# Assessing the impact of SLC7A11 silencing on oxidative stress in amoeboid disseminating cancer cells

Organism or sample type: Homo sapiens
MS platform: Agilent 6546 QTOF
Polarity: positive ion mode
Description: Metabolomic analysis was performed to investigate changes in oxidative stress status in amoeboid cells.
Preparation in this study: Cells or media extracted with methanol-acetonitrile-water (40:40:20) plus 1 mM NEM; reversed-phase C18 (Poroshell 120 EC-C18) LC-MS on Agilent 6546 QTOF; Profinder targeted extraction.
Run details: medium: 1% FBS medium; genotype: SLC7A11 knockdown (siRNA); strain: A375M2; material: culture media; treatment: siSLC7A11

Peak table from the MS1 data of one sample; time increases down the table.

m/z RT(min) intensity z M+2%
172.073 12.03 3.2e4 - -
107.047 12.03 2.6e4 - -
619.196 12.03 2.4e4 1 -
263.134 12.03 2.1e4 - -
203.114 12.03 1.9e4 - -
217.130 12.03 1.8e4 - -
909.320 12.03 1.8e4 1 -
505.037 12.03 1.7e4 - -
937.317 12.03 1.7e4 - -
105.043 12.03 1.7e4 - -
131.047 12.03 1.6e4 - -
647.195 12.03 1.5e4 - -
144.078 12.03 1.3e4 - -
104.055 12.03 1.2e4 - -
603.223 12.03 1.1e4 - -
105.068 12.03 1.1e4 - -
931.298 12.03 1.0e4 - -
959.297 12.03 9.5e3 - -
196.904 12.19 8.7e3 - -
211.140 12.23 6.8e3 - -
214.914 12.29 8.9e3 - -
399.193 12.31 1.1e4 - -
657.224 12.46 1.4e4 - -
482.155 12.48 2.6e4 1 -
307.094 12.48 1.6e4 - -
663.169 12.49 2.9e4 1 20
274.087 12.51 6.6e3 - -
482.155 12.83 3.7e4 1 -
307.094 12.83 2.0e4 - -
497.161 12.83 6.8e3 - -
385.140 12.86 4.1e4 1 -
1072.649 12.86 7.6e3 - -
1426.238 12.86 6.8e3 - -
1426.707 12.86 6.5e3 - -
1222.034 12.88 3.9e4 1 -
1069.659 12.88 3.8e4 - -
1069.532 12.88 3.4e4 - -
1222.606 12.88 2.9e4 - -
1069.405 12.88 2.8e4 2 -
1425.726 12.88 1.7e4 1 -
1069.279 12.88 1.6e4 1 -
1070.161 12.88 1.6e4 - -
950.693 12.88 1.3e4 3 -
1425.361 12.88 1.3e4 3 -
1221.735 12.88 1.3e4 - -
1225.314 12.88 1.1e4 - -
1072.404 12.88 9.1e3 - -
1074.534 12.88 8.8e3 - -
1225.754 12.88 8.8e3 - -
1074.898 12.88 8.1e3 - -
1429.196 12.88 8.0e3 2 -
1227.738 12.88 7.9e3 - -
1425.201 12.88 7.4e3 3 -
1228.173 12.88 6.9e3 - -
1222.177 12.89 4.7e4 - -
1222.322 12.89 4.3e4 - -
1222.464 12.89 3.7e4 - -
1069.782 12.89 3.5e4 - -
950.810 12.89 2.1e4 - -
1221.890 12.89 2.0e4 1 -
1222.753 12.89 1.9e4 - -
950.914 12.89 1.9e4 - -
1070.033 12.89 1.9e4 - -
1425.375 12.89 1.6e4 3 -
1426.359 12.89 1.4e4 - -
1429.371 12.89 1.3e4 - -
1225.173 12.89 1.3e4 - -
1225.609 12.89 1.3e4 - -
951.142 12.89 1.3e4 - -
1072.534 12.89 1.2e4 - -
1225.460 12.89 1.1e4 - -
1429.870 12.89 1.0e4 - -
1429.693 12.89 9.4e3 - -
1221.754 12.89 8.9e3 - -
1069.157 12.89 8.9e3 - -
1429.527 12.89 8.8e3 - -
1074.278 12.89 8.8e3 - -
1225.333 12.89 8.3e3 - -
1225.595 12.89 7.8e3 - -
1074.155 12.89 7.3e3 2 -
1228.020 12.89 7.3e3 - -
1225.623 12.89 7.1e3 - -
1455.027 12.89 7.0e3 - -
1432.188 12.89 6.8e3 2 -
1225.888 12.89 6.6e3 - -
953.361 12.89 6.4e3 - -
291.115 12.91 2.3e4 - -
209.113 12.91 9.1e3 - -
1429.544 12.91 8.4e3 - -
1432.359 12.91 6.5e3 - -
114.035 12.94 2.6e4 - -
1446.693 12.94 6.8e3 - -
230.044 12.96 2.9e4 - -
1183.301 12.96 2.7e4 1 41
619.116 12.96 2.6e4 1 23
201.065 12.96 2.6e4 - -
158.024 12.96 1.3e4 - -
304.091 12.96 1.2e4 - -
176.067 12.96 1.2e4 - -
217.060 12.96 1.2e4 - -
1085.169 12.96 9.7e3 - -
220.038 12.96 9.6e3 - -
1240.601 12.96 8.8e3 - -
1085.410 12.96 7.8e3 - -
126.052 12.96 7.6e3 - -
444.111 12.96 6.8e3 - -
1240.040 12.98 1.3e4 - -
1239.898 12.98 1.2e4 - -
1240.182 12.98 1.2e4 - -
1161.318 12.98 1.2e4 1 56
1446.539 12.98 9.6e3 2 -
1446.387 12.98 8.7e3 2 -
1446.365 12.98 7.0e3 2 -
1085.154 12.99 1.2e4 - -
1085.288 12.99 1.1e4 - -
1240.331 12.99 1.0e4 - -
1446.715 12.99 8.4e3 - -
1085.535 12.99 7.2e3 - -
257.055 12.99 6.9e3 - -
1240.023 13.01 1.1e4 - -
1239.763 13.01 7.4e3 - -
964.705 13.01 6.7e3 - -
795.071 13.01 6.6e3 - -
277.136 13.03 1.5e4 - -
1240.049 13.03 1.2e4 - -
483.178 13.03 1.1e4 - -
1240.465 13.03 9.9e3 - -
1239.916 13.03 7.7e3 - -
1240.619 13.03 7.3e3 - -
1240.069 13.03 6.9e3 - -
523.171 13.04 2.6e4 1 -
1239.747 13.04 7.5e3 - -
1085.424 13.04 7.0e3 - -
356.151 13.06 8.1e3 - -
334.170 13.06 7.9e3 - -
425.131 13.06 6.8e3 - -
371.234 13.11 2.7e4 - -
211.140 13.11 6.5e3 - -
389.244 13.19 7.9e3 - -
376.144 13.26 7.0e3 - -
398.125 13.28 1.3e4 - -
158.958 13.33 6.9e3 - -
338.151 13.36 1.0e4 - -
389.107 13.39 1.2e4 - -
346.253 13.41 2.7e4 1 -
367.126 13.41 2.1e4 - -
290.113 13.41 9.6e3 - -
190.083 13.48 1.1e4 - -
371.234 13.49 1.2e4 - -
186.019 13.54 1.2e4 - -
189.066 13.56 4.3e4 - -
285.098 13.56 4.2e4 1 -
373.054 13.56 3.4e4 1 -
379.063 13.56 2.9e4 1 -
713.156 13.56 2.2e4 1 -
307.106 13.56 2.2e4 - -
419.051 13.56 2.0e4 1 -
1041.232 13.56 1.2e4 1 -
142.029 13.56 1.2e4 - -
735.139 13.56 1.2e4 - -
549.007 13.56 1.2e4 - -
239.075 13.56 1.1e4 - -
253.127 13.56 1.1e4 - -
1047.248 13.56 8.8e3 - -
707.140 13.56 8.7e3 - -
883.099 13.56 8.5e3 - -
441.603 13.56 6.9e3 - -
251.111 13.56 6.6e3 - -
170.042 13.56 6.5e3 - -
335.100 13.58 5.1e4 1 -
389.107 13.58 2.5e4 - -
354.073 13.58 1.7e4 2 -
367.125 13.58 1.3e4 - -
753.144 13.58 7.6e3 - -
521.155 13.59 1.4e4 - -
320.155 13.61 1.9e4 - -
773.262 13.66 3.1e4 1 -
376.144 13.66 1.3e4 - -
333.245 13.69 1.8e4 - -
266.168 13.81 1.2e4 - -
555.197 13.89 8.1e3 - -
488.290 13.89 8.0e3 - -
471.212 13.91 3.3e4 1 -
471.176 13.93 3.5e4 1 -
158.958 13.93 9.4e3 - -
706.209 13.96 7.3e3 - -
627.640 14.11 7.1e3 - -
447.286 14.16 9.7e3 - -
289.137 14.21 6.9e3 - -
353.111 14.23 7.8e3 - -
709.185 14.24 1.4e4 - -
514.294 14.28 9.7e3 - -
424.105 14.29 2.7e4 1 -
536.274 14.29 1.7e4 - -
242.280 14.34 2.1e4 - -
589.445 14.34 1.4e4 1 -
611.426 14.38 2.1e4 1 -
627.643 14.43 1.0e4 - -
840.143 14.44 1.3e4 1 -
332.595 14.46 4.6e4 2 -
